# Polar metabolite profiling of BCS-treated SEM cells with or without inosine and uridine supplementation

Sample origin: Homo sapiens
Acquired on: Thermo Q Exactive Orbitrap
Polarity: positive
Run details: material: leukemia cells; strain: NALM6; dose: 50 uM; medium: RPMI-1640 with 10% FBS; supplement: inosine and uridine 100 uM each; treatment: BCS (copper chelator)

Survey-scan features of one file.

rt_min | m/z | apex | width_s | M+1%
7.71 | 709.071 | 4.0e6 | 16 | 8
7.71 | 340.046 | 3.8e6 | 16 | -
7.71 | 446.053 | 3.4e6 | 15 | -
7.71 | 444.056 | 3.1e6 | 17 | -
7.71 | 448.050 | 2.5e6 | 15 | -
7.71 | 499.056 | 2.5e6 | 17 | -
7.71 | 501.053 | 2.1e6 | 14 | -
7.71 | 336.052 | 2.1e6 | 17 | -
7.71 | 256.104 | 1.7e6 | 17 | -
7.71 | 342.043 | 1.6e6 | 15 | -
7.71 | 185.056 | 1.5e6 | 13 | -
7.71 | 432.143 | 1.3e6 | 13 | -
7.71 | 132.108 | 1.3e6 | 8 | -
7.71 | 179.040 | 1.2e6 | 16 | -
7.71 | 287.043 | 1.2e6 | 14 | -
7.71 | 503.050 | 1.1e6 | 15 | -
7.71 | 208.045 | 1.1e6 | 15 | -
7.71 | 132.095 | 1.0e6 | 9 | -
7.73 | 333.086 | 1.9e7 | 24 | 13
7.73 | 203.066 | 9.4e6 | 13 | -
7.73 | 125.076 | 6.0e6 | 18 | -
7.73 | 338.341 | 3.3e6 | 22 | 26
7.73 | 74.060 | 2.7e6 | 21 | -
7.73 | 719.056 | 1.7e6 | 16 | -
7.73 | 189.037 | 1.6e6 | 10 | -
7.73 | 285.046 | 1.4e6 | 16 | -
7.73 | 177.039 | 1.3e6 | 8 | -
7.73 | 307.065 | 1.2e6 | 23 | -
7.73 | 442.059 | 1.1e6 | 18 | -
7.75 | 90.055 | 2.7e7 | 5 | 3
7.75 | 147.076 | 1.1e7 | 9 | -
7.75 | 174.040 | 8.5e6 | 16 | 7
7.75 | 129.066 | 6.9e6 | 15 | 7
7.75 | 210.061 | 2.1e6 | 13 | -
7.75 | 251.124 | 1.7e6 | 19 | -
7.75 | 84.044 | 1.4e6 | 8 | -
7.75 | 209.077 | 1.1e6 | 17 | -
7.77 | 212.095 | 1.5e7 | 21 | 8
7.77 | 102.055 | 6.8e6 | 10 | -
7.77 | 332.561 | 3.0e6 | 22 | -
7.77 | 232.042 | 1.8e6 | 16 | -
7.77 | 319.063 | 1.4e6 | 15 | -
7.79 | 90.055 | 2.8e7 | 7 | 3
7.79 | 348.070 | 1.2e7 | 11 | 8
7.79 | 94.062 | 2.9e6 | 14 | -
7.81 | 170.058 | 2.5e7 | 14 | 4
7.81 | 136.062 | 1.6e6 | 25 | -
7.81 | 281.097 | 1.1e6 | 13 | -
7.83 | 84.044 | 2.5e6 | 5 | -
7.85 | 147.076 | 5.8e7 | 5 | -
7.85 | 249.108 | 2.6e6 | 42 | -
7.88 | 110.027 | 3.8e6 | 6 | -
7.90 | 146.092 | 1.5e6 | 18 | -
7.92 | 101.071 | 2.7e6 | 6 | -
7.92 | 141.999 | 1.8e6 | 20 | -
7.96 | 123.055 | 1.6e6 | 24 | -
7.96 | 437.092 | 1.3e6 | 18 | 19
7.98 | 664.115 | 1.2e7 | 18 | 27
7.98 | 101.071 | 3.8e6 | 3 | -
8.00 | 84.044 | 1.5e7 | 8 | -
8.00 | 169.058 | 1.9e6 | 9 | -
8.04 | 104.107 | 2.9e7 | 22 | 5
8.06 | 148.080 | 2.0e7 | 5 | 14
8.08 | 128.018 | 5.6e6 | 5 | -
8.09 | 84.044 | 2.3e7 | 6 | -
8.11 | 130.050 | 4.8e8 | 33 | 6
8.11 | 147.076 | 4.2e8 | 22 | 6
8.11 | 171.076 | 1.2e7 | 25 | 9
8.11 | 101.071 | 7.5e6 | 9 | 5
8.11 | 148.073 | 3.2e6 | 21 | -
8.11 | 131.047 | 1.8e6 | 16 | -
8.11 | 361.182 | 1.0e6 | 24 | -
8.13 | 126.022 | 1.6e8 | 16 | 2
8.13 | 148.004 | 1.8e6 | 23 | -
8.13 | 127.021 | 1.2e6 | 16 | -
8.15 | 84.044 | 2.2e7 | 10 | -
8.15 | 251.036 | 1.1e7 | 13 | 4
8.15 | 130.055 | 3.8e6 | 24 | -
8.15 | 147.082 | 3.6e6 | 21 | -
8.15 | 167.048 | 3.5e6 | 17 | -
8.15 | 147.071 | 3.1e6 | 21 | -
8.15 | 130.054 | 2.8e6 | 17 | -
8.15 | 130.010 | 2.2e6 | 8 | -
8.15 | 376.051 | 1.8e6 | 11 | -
8.15 | 773.075 | 1.6e6 | 21 | -
8.15 | 108.011 | 1.5e6 | 15 | -
8.17 | 110.027 | 9.3e6 | 15 | 3
8.17 | 501.066 | 2.7e6 | 13 | 17
8.17 | 147.029 | 1.9e6 | 10 | -
8.17 | 626.079 | 1.7e6 | 11 | 21
8.17 | 130.091 | 1.4e6 | 6 | -
8.17 | 147.126 | 1.1e6 | 6 | -
8.19 | 130.088 | 1.4e6 | 14 | -
8.19 | 147.123 | 1.3e6 | 14 | -
8.21 | 133.061 | 2.6e7 | 7 | -
8.21 | 130.043 | 1.6e6 | 16 | -
8.21 | 147.068 | 1.4e6 | 19 | -
8.21 | 144.982 | 1.3e6 | 23 | -
8.21 | 523.048 | 1.1e6 | 19 | -
8.23 | 90.055 | 1.2e7 | 7 | -
8.23 | 666.131 | 1.6e6 | 15 | -
8.27 | 233.076 | 4.7e6 | 17 | 9
8.27 | 130.046 | 1.9e6 | 24 | -
8.29 | 177.039 | 1.6e7 | 26 | 8
8.29 | 90.055 | 1.3e7 | 11 | 4
8.29 | 378.083 | 2.7e6 | 19 | 16
8.29 | 360.060 | 1.8e6 | 16 | -
8.30 | 90.055 | 1.4e7 | 3 | 4
8.30 | 132.065 | 7.0e6 | 24 | 7
8.30 | 361.056 | 6.5e6 | 18 | 17
8.30 | 104.070 | 4.0e6 | 9 | 6
8.30 | 194.066 | 2.0e6 | 19 | -
8.30 | 95.013 | 1.6e6 | 21 | -
8.30 | 191.066 | 1.5e6 | 17 | -
8.32 | 141.018 | 4.3e6 | 21 | -
8.32 | 383.038 | 2.7e6 | 11 | 16
8.34 | 263.087 | 3.8e6 | 9 | 11
8.34 | 101.071 | 3.8e6 | 8 | -
8.34 | 129.018 | 2.5e6 | 22 | 12
8.34 | 199.021 | 1.6e6 | 11 | -
8.34 | 347.071 | 1.5e6 | 13 | -
8.34 | 276.071 | 1.1e6 | 15 | -
8.36 | 133.061 | 7.3e7 | 11 | 5
8.36 | 87.055 | 6.0e6 | 11 | 4
8.38 | 104.070 | 4.9e6 | 10 | 5
8.38 | 116.034 | 3.5e6 | 13 | -
8.38 | 150.064 | 1.9e6 | 5 | -
8.38 | 118.061 | 1.8e6 | 5 | -
8.38 | 493.110 | 1.3e6 | 10 | 25
8.38 | 86.060 | 1.1e6 | 18 | -
8.40 | 154.074 | 3.4e6 | 5 | -
8.40 | 252.107 | 1.7e6 | 11 | -
8.42 | 104.107 | 8.6e6 | 6 | -
8.42 | 148.053 | 2.3e6 | 9 | -
8.44 | 156.042 | 4.4e6 | 14 | -
8.44 | 508.110 | 1.8e6 | 14 | 21
8.46 | 148.013 | 2.8e6 | 11 | -
8.46 | 130.011 | 1.6e6 | 16 | -
8.46 | 184.007 | 1.2e6 | 16 | -
8.46 | 185.071 | 1.1e6 | 33 | -
8.46 | 148.106 | 1.0e6 | 19 | -
8.48 | 84.044 | 4.3e7 | 11 | 4
8.48 | 131.034 | 3.2e6 | 13 | 7
8.48 | 130.090 | 1.1e6 | 11 | -
8.50 | 148.060 | 6.0e8 | 10 | 6
8.50 | 184.073 | 2.8e8 | 36 | 6
8.50 | 102.055 | 3.5e7 | 14 | 4
8.50 | 154.074 | 7.2e6 | 14 | -
8.50 | 367.139 | 2.8e6 | 10 | 12
8.50 | 149.057 | 2.6e6 | 13 | -
8.50 | 136.064 | 2.3e6 | 13 | -
8.50 | 206.055 | 1.8e6 | 14 | -
8.50 | 339.107 | 1.2e6 | 11 | -
8.50 | 85.028 | 1.0e6 | 16 | -
8.51 | 131.053 | 1.6e7 | 7 | -
8.51 | 104.107 | 8.3e6 | 14 | -
8.53 | 125.000 | 1.5e6 | 34 | -
8.53 | 148.068 | 1.5e6 | 13 | -
8.55 | 106.050 | 6.0e6 | 3 | -
8.55 | 76.039 | 4.7e6 | 6 | -
8.55 | 100.112 | 1.2e6 | 67 | -
8.57 | 84.044 | 4.1e7 | 10 | -
8.57 | 216.063 | 8.8e6 | 14 | 5
8.57 | 184.065 | 2.0e6 | 22 | -
8.59 | 184.066 | 2.6e6 | 16 | -
8.59 | 130.046 | 1.6e6 | 7 | -
8.61 | 118.061 | 8.8e6 | 17 | -
8.61 | 399.144 | 7.0e6 | 13 | 17
8.61 | 156.042 | 2.1e6 | 17 | -
8.63 | 106.050 | 1.4e7 | 7 | 3
8.63 | 98.984 | 2.7e6 | 5 | -
8.65 | 84.044 | 1.6e7 | 3 | -
8.65 | 688.133 | 1.7e6 | 14 | 28
8.67 | 88.039 | 1.3e6 | 15 | -
8.67 | 110.057 | 1.3e6 | 15 | -
8.69 | 162.076 | 4.4e6 | 30 | 8
8.69 | 262.050 | 2.3e6 | 51 | -
8.69 | 144.065 | 1.2e6 | 15 | -
8.71 | 505.069 | 1.2e8 | 16 | 21
8.71 | 147.076 | 3.0e7 | 21 | -
8.71 | 508.073 | 1.6e7 | 16 | 16
8.71 | 527.051 | 2.0e6 | 22 | 22
8.71 | 139.055 | 1.7e6 | 14 | -
8.72 | 306.075 | 4.1e6 | 14 | 10
8.72 | 176.103 | 3.6e6 | 16 | 9
8.74 | 134.045 | 1.2e6 | 18 | -
8.76 | 263.087 | 6.0e6 | 16 | 11
8.76 | 140.011 | 4.5e6 | 7 | 3
8.76 | 159.076 | 3.6e6 | 16 | -
8.76 | 278.063 | 1.3e6 | 11 | -
8.76 | 184.080 | 1.1e6 | 22 | -
8.78 | 173.021 | 5.1e7 | 14 | 3
8.78 | 98.984 | 1.5e7 | 14 | -
8.78 | 477.080 | 2.3e6 | 23 | 21
8.78 | 180.087 | 1.3e6 | 56 | -
8.80 | 345.034 | 6.0e6 | 11 | 7
8.80 | 195.003 | 4.2e6 | 20 | 6
8.80 | 190.047 | 1.1e6 | 13 | -
8.84 | 118.086 | 5.7e6 | 18 | -
8.84 | 133.061 | 3.5e6 | 23 | -
8.84 | 320.073 | 2.1e6 | 16 | -
8.84 | 321.092 | 1.7e6 | 18 | 14
8.84 | 410.073 | 1.1e6 | 28 | 15
8.90 | 148.060 | 9.2e7 | 16 | -
8.90 | 166.071 | 7.7e6 | 6 | -
8.90 | 250.092 | 4.0e6 | 16 | 9
8.92 | 489.114 | 5.5e6 | 14 | 16
8.92 | 130.159 | 2.5e6 | 13 | -
8.92 | 419.081 | 1.6e6 | 16 | -
8.94 | 275.134 | 1.2e6 | 14 | 15
8.95 | 147.076 | 1.7e7 | 31 | 6
8.95 | 320.061 | 1.4e6 | 35 | 14
8.99 | 84.044 | 5.3e6 | 23 | -
9.01 | 245.113 | 2.5e6 | 18 | 14
9.03 | 428.036 | 6.2e6 | 17 | 10
9.03 | 130.159 | 2.9e6 | 12 | -
9.07 | 118.086 | 6.4e6 | 12 | -
9.07 | 608.088 | 3.2e6 | 15 | 23
9.09 | 204.086 | 1.7e6 | 16 | 7
9.13 | 137.046 | 4.0e6 | 5 | -
9.17 | 137.046 | 1.3e7 | 3 | -
9.19 | 166.071 | 5.4e7 | 20 | 6
9.19 | 191.066 | 1.3e6 | 29 | -
9.22 | 120.065 | 3.0e6 | 37 | 5
9.24 | 231.097 | 3.8e6 | 15 | 11
9.24 | 360.113 | 1.4e6 | 30 | 14
9.26 | 349.054 | 4.1e7 | 15 | 10
9.26 | 137.046 | 2.3e7 | 10 | 6
9.26 | 293.097 | 1.8e7 | 17 | 11
9.26 | 277.139 | 4.2e6 | 13 | 12
9.26 | 275.087 | 2.5e6 | 22 | -
9.28 | 697.100 | 9.3e6 | 13 | 23
9.28 | 102.055 | 4.5e6 | 49 | -
9.28 | 224.076 | 1.3e6 | 30 | -
9.30 | 210.061 | 8.1e6 | 21 | 7
9.30 | 371.035 | 2.4e6 | 17 | 13
9.30 | 230.066 | 1.9e6 | 36 | -
9.30 | 490.073 | 1.7e6 | 14 | 14
9.32 | 142.026 | 1.8e6 | 21 | -
9.36 | 192.050 | 7.1e6 | 24 | -
9.36 | 233.026 | 4.7e6 | 16 | 6
9.36 | 248.076 | 1.3e6 | 15 | 13
9.38 | 174.040 | 2.3e6 | 40 | -
9.38 | 338.341 | 2.2e6 | 231 | 25
9.38 | 365.068 | 1.9e6 | 21 | -
9.43 | 231.011 | 4.0e6 | 14 | 7
9.47 | 263.123 | 8.3e6 | 14 | 10
9.55 | 338.076 | 1.1e6 | 13 | -
9.59 | 335.073 | 1.1e6 | 15 | 11
9.72 | 148.060 | 1.1e7 | 20 | -
9.72 | 170.092 | 1.4e6 | 158 | -
9.76 | 156.077 | 4.0e6 | 15 | -
9.80 | 347.071 | 1.0e6 | 16 | -
9.82 | 104.107 | 6.1e6 | 34 | -
9.82 | 203.053 | 1.1e6 | 13 | -
9.86 | 278.086 | 1.8e6 | 38 | -
9.86 | 321.092 | 1.4e6 | 6 | -
9.88 | 156.077 | 4.5e6 | 7 | -
9.90 | 347.058 | 1.3e6 | 17 | -
9.90 | 261.071 | 1.1e6 | 16 | -
10.00 | 342.102 | 1.9e6 | 15 | 13
10.05 | 136.062 | 1.6e6 | 7 | -
10.05 | 442.063 | 1.2e6 | 49 | -
10.07 | 231.011 | 5.7e6 | 55 | 7
10.07 | 405.009 | 2.2e6 | 15 | 9
10.07 | 584.088 | 1.2e6 | 13 | 17
10.11 | 226.056 | 6.4e6 | 28 | 6
10.15 | 291.129 | 4.6e6 | 13 | 10
10.15 | 737.993 | 2.1e6 | 16 | 32
10.17 | 212.095 | 1.2e7 | 214 | -
10.17 | 136.062 | 2.8e6 | 19 | 6
10.19 | 508.003 | 1.8e7 | 17 | 12
10.19 | 529.971 | 4.0e6 | 19 | 25
10.19 | 570.998 | 2.0e6 | 20 | 28
10.27 | 382.078 | 2.0e6 | 23 | 13
10.27 | 365.082 | 1.9e6 | 35 | -
10.34 | 177.051 | 1.5e6 | 13 | 6
10.34 | 134.045 | 1.5e6 | 13 | -
10.48 | 277.102 | 2.9e6 | 14 | 12
10.60 | 156.077 | 5.3e6 | 22 | -
10.60 | 242.642 | 2.6e6 | 20 | 24
10.97 | 247.056 | 1.2e6 | 15 | 9
11.01 | 156.077 | 7.0e6 | 38 | 6
11.01 | 366.066 | 1.4e6 | 16 | 13
11.07 | 165.088 | 4.0e6 | 66 | -
11.07 | 322.076 | 2.0e6 | 16 | 11
11.09 | 248.076 | 4.6e6 | 13 | 10
11.09 | 262.050 | 1.1e6 | 55 | -
11.14 | 203.150 | 1.6e6 | 22 | -
11.16 | 263.087 | 1.3e6 | 13 | 11
11.20 | 428.083 | 1.5e6 | 19 | -
11.24 | 201.039 | 1.4e6 | 16 | 10
11.32 | 364.098 | 1.1e6 | 14 | 13
11.36 | 484.975 | 5.6e6 | 15 | 11
11.36 | 384.077 | 1.2e6 | 16 | 13
11.38 | 502.002 | 3.8e6 | 15 | 11
11.38 | 506.943 | 1.8e6 | 16 | 25
11.38 | 547.972 | 1.7e6 | 16 | 25
11.40 | 307.077 | 1.2e6 | 14 | 10
11.48 | 322.992 | 4.9e6 | 18 | 7
11.50 | 341.003 | 2.3e6 | 19 | 7
11.50 | 180.087 | 1.1e6 | 98 | -
11.58 | 156.077 | 3.8e6 | 11 | -
11.70 | 156.077 | 3.9e6 | 8 | -
11.73 | 483.991 | 2.8e6 | 18 | 9
11.73 | 361.039 | 1.3e6 | 20 | 16
11.91 | 402.087 | 1.1e6 | 15 | 12
11.93 | 156.077 | 4.4e6 | 13 | -
11.95 | 424.101 | 1.4e6 | 13 | 16
12.03 | 189.160 | 1.2e6 | 27 | 11
12.07 | 156.077 | 5.5e6 | 8 | -
12.17 | 156.077 | 5.9e6 | 9 | -
12.23 | 133.097 | 2.8e6 | 8 | 6
12.27 | 116.071 | 1.9e6 | 24 | 6
12.40 | 523.998 | 5.0e6 | 18 | 11
12.40 | 545.965 | 1.1e6 | 19 | 28
12.44 | 377.118 | 1.1e6 | 13 | 15
12.68 | 366.066 | 1.5e6 | 18 | 14
12.88 | 156.077 | 5.2e6 | 61 | -
13.12 | 322.076 | 1.3e7 | 13 | 12
13.12 | 344.058 | 1.2e7 | 14 | 13
13.12 | 360.032 | 2.5e6 | 14 | -
13.12 | 665.128 | 2.3e6 | 10 | 25
13.12 | 304.066 | 1.5e6 | 12 | 12
13.12 | 246.181 | 1.3e6 | 24 | 12
13.40 | 156.077 | 5.1e6 | 24 | -
13.42 | 130.086 | 4.5e6 | 17 | 7
13.42 | 137.103 | 2.3e6 | 20 | -
13.44 | 147.113 | 4.5e6 | 17 | 6
13.44 | 155.127 | 4.4e6 | 20 | -
13.84 | 130.159 | 1.1e6 | 11 | -
13.91 | 176.116 | 2.2e6 | 33 | -
13.91 | 130.097 | 1.2e6 | 11 | 6
13.95 | 171.149 | 1.6e6 | 80 | -
13.97 | 175.119 | 1.5e8 | 33 | 7
13.97 | 197.101 | 1.3e6 | 26 | -
13.97 | 130.097 | 1.2e6 | 20 | -
14.01 | 158.092 | 1.5e6 | 31 | 8
14.01 | 175.127 | 1.4e6 | 27 | 5
14.03 | 185.127 | 1.8e7 | 33 | -
14.09 | 175.125 | 1.1e6 | 24 | -
15.05 | 156.077 | 2.6e6 | 53 | -
15.27 | 156.077 | 2.4e6 | 23 | -
15.51 | 175.119 | 6.8e6 | 18 | -
15.51 | 156.077 | 2.2e6 | 19 | -
15.75 | 171.149 | 1.6e6 | 34 | -
15.85 | 156.077 | 2.0e6 | 11 | -
15.93 | 171.149 | 1.5e6 | 11 | -
16.02 | 175.119 | 4.8e6 | 6 | -
16.12 | 175.119 | 4.6e6 | 11 | -
16.24 | 156.077 | 1.7e6 | 16 | -
16.32 | 175.119 | 4.0e6 | 11 | -
16.52 | 175.119 | 3.7e6 | 14 | -
16.52 | 156.077 | 1.6e6 | 16 | -
16.64 | 165.087 | 2.9e6 | 13 | -
16.70 | 175.119 | 3.4e6 | 10 | -
16.88 | 165.087 | 5.1e6 | 15 | 5
17.12 | 128.953 | 1.4e6 | 19 | -
17.24 | 128.953 | 2.1e6 | 7 | -
